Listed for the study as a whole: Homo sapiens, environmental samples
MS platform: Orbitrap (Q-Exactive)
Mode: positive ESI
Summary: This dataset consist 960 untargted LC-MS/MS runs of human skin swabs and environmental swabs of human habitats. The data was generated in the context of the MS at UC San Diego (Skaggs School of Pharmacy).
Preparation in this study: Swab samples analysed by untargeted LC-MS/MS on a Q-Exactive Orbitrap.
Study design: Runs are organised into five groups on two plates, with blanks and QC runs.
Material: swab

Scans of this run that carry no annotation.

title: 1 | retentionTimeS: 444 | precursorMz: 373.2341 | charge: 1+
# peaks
* 327.227 (100)
* 90.977 (69)
* 328.236 (18)
* 283.267 (9)
* 284.271 (6)

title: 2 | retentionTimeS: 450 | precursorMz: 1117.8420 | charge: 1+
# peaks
* 1117.847 (100)
* 1102.319 (12)
* 175.853 (10)
* 95.911 (9)
* 755.412 (8)
* 129.116 (8)
* 303.085 (8)
* 266.901 (7)

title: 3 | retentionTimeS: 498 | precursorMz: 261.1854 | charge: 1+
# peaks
* 261.185 (100)
* 237.908 (69)
* 84.961 (22)
* 205.124 (9)
* 255.923 (9)
* 149.025 (9)
* 256.889 (6)
* 219.899 (6)
* 84.956 (5)
* 116.014 (3)

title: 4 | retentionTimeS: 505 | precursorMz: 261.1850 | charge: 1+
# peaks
* 261.185 (100)
* 237.908 (51)
* 84.961 (9)
* 205.125 (9)
* 149.024 (8)
* 213.223 (5)
* 159.997 (5)
* 255.923 (5)

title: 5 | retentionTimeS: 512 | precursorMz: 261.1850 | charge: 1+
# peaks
* 261.185 (100)
* 237.912 (42)
* 149.025 (19)
* 84.961 (19)
* 205.124 (6)
* 116.055 (4)
* 113.965 (4)
* 163.114 (4)
* 75.879 (3)

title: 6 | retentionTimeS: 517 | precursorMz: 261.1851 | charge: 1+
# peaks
* 261.184 (100)
* 237.908 (42)
* 84.961 (17)
* 149.025 (8)
* 205.125 (7)
* 239.917 (4)
* 102.011 (4)
* 98.890 (3)

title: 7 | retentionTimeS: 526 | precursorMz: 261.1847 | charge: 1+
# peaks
* 237.908 (100)
* 149.025 (45)
* 205.125 (43)
* 84.961 (19)
* 181.920 (11)
* 201.767 (10)
